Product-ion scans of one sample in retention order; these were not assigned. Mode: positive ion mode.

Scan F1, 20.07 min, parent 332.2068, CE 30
mzs = [75.888, 88.112, 172.210, 202.822, 231.133]
intensities = [54, 100, 46, 54, 56]

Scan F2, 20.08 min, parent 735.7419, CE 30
mzs = [88.112, 107.291, 111.609, 205.922, 339.281]
intensities = [100, 44, 60, 51, 52]

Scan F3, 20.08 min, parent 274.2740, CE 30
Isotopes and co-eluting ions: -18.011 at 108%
mzs = [63.564, 88.246, 97.553, 103.098, 274.275]
intensities = [10, 10, 11, 14, 100]

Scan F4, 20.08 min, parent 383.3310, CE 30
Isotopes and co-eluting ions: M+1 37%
mzs = [88.112, 96.954, 267.237, 383.330]
intensities = [21, 13, 15, 100]

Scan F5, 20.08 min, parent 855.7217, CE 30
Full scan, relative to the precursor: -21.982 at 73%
mzs = [424.656, 548.442]
intensities = [86, 100]

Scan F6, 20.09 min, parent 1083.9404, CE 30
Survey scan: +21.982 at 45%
mzs = [202.587, 221.497, 224.418, 234.913]
intensities = [98, 93, 95, 100]

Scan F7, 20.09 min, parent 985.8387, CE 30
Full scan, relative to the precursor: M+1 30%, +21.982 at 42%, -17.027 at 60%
mzs = [131.008, 282.279, 305.951, 310.311, 311.310, 352.413, 400.403, 579.542]
intensities = [32, 53, 28, 100, 41, 27, 33, 34]

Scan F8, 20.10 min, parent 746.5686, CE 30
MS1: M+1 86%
mzs = [89.060, 133.086, 177.113, 184.075, 310.310, 339.289, 404.820]
intensities = [99, 97, 38, 38, 100, 51, 29]

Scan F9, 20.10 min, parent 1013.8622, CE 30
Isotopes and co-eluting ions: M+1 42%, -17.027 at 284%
mzs = [243.788, 310.309, 336.205, 499.315, 606.576, 630.735]
intensities = [59, 100, 66, 65, 69, 66]

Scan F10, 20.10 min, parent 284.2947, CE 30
mzs = [63.616, 85.368, 102.101, 179.524, 182.407, 284.295]
intensities = [17, 14, 14, 13, 14, 100]

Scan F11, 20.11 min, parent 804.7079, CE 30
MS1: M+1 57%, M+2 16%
mzs = [133.086, 184.074, 258.351]
intensities = [100, 65, 46]

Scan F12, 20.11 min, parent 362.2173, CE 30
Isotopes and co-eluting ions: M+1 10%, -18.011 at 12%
mzs = [88.112, 139.052, 192.173, 317.070, 322.665, 353.352]
intensities = [100, 37, 35, 37, 34, 35]

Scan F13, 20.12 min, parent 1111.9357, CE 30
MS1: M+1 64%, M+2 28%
mzs = [150.056, 167.995, 205.011, 206.084, 227.282, 263.911, 304.704, 330.184, 334.921, 353.817, 364.892, 373.408, 401.763, 404.190, 441.938, 512.193, 560.293, 617.551, 617.664, 745.061, 937.475, 1064.373]
intensities = [19, 19, 19, 21, 19, 20, 20, 20, 19, 21, 19, 20, 20, 19, 19, 20, 19, 100, 19, 23, 19, 23]

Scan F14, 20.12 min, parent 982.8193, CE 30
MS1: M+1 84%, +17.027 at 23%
mzs = [141.815, 145.904, 197.020, 248.021, 310.312, 316.808, 432.855, 575.542, 589.557]
intensities = [40, 33, 34, 40, 64, 36, 35, 100, 42]

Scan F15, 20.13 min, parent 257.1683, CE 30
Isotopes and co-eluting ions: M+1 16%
mzs = [75.900, 175.092, 225.959, 257.168]
intensities = [12, 12, 12, 100]

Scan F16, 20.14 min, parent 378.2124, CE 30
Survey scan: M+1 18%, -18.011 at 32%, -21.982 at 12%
mzs = [71.049, 72.075, 88.112, 235.104, 344.951, 362.376]
intensities = [50, 52, 100, 48, 50, 66]

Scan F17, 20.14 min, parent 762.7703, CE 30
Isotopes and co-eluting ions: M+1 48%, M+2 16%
mzs = [102.127, 121.050, 129.983, 147.992]
intensities = [100, 7, 9, 8]

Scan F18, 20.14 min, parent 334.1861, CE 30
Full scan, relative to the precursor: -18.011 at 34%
mzs = [60.825, 97.065, 262.927]
intensities = [72, 100, 71]

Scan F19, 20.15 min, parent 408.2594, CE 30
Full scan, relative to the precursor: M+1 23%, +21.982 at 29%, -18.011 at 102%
mzs = [56.806, 61.304, 65.288, 79.063, 150.572, 178.001, 195.124]
intensities = [52, 50, 50, 53, 56, 52, 100]

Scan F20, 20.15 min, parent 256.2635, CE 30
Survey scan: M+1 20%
mzs = [101.134, 194.010, 256.263]
intensities = [9, 19, 100]

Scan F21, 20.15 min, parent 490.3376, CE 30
mzs = [88.112, 102.128, 296.106, 444.128]
intensities = [100, 18, 15, 16]

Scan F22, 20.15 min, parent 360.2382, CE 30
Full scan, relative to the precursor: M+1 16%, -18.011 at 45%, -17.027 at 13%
mzs = [88.112, 112.979, 213.231, 243.139]
intensities = [100, 20, 17, 21]

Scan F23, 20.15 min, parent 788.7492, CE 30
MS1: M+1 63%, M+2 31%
mzs = [88.112, 176.865, 184.073, 321.127, 621.319]
intensities = [100, 30, 45, 34, 33]

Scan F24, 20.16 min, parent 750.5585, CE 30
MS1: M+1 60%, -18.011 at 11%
mzs = [88.112]
intensities = [100]

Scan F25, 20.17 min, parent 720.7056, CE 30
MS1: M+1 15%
mzs = [116.087, 127.467, 132.803, 148.135, 217.355, 281.764, 319.460]
intensities = [77, 80, 69, 84, 100, 79, 85]

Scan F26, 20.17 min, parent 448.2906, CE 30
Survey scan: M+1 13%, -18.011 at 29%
mzs = [59.060, 85.058, 88.112, 102.128]
intensities = [15, 10, 100, 17]

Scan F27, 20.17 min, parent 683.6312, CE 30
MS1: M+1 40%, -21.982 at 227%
mzs = [75.295, 75.960, 119.304, 207.733, 263.371, 315.966, 683.636]
intensities = [9, 9, 11, 10, 11, 9, 100]

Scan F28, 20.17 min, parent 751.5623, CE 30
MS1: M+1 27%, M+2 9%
mzs = [88.112, 89.115]
intensities = [100, 10]

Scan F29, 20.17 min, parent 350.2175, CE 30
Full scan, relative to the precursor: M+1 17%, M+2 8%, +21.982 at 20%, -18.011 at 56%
mzs = [59.227, 59.766, 79.239, 137.519, 212.776]
intensities = [100, 72, 76, 82, 86]

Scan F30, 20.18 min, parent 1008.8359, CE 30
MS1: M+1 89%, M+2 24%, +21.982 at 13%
mzs = [140.129, 168.207, 310.311, 380.299, 417.287, 421.416, 453.030, 601.557, 669.191, 976.462]
intensities = [40, 44, 54, 43, 86, 49, 48, 100, 51, 49]

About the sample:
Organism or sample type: Caenorhabditis elegans
Acquired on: Thermo Orbitrap ID-X Tribrid
Study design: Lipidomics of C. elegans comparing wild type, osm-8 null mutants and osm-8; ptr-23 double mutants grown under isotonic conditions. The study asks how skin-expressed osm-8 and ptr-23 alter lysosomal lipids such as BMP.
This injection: genotype: osm-8(dr170) mutant; method: positive mode lipidomics, C18; medium: NGM plates with OP50, 51 mM NaCl; time: day 1 adult; material: whole worms (day 1 adults)
Data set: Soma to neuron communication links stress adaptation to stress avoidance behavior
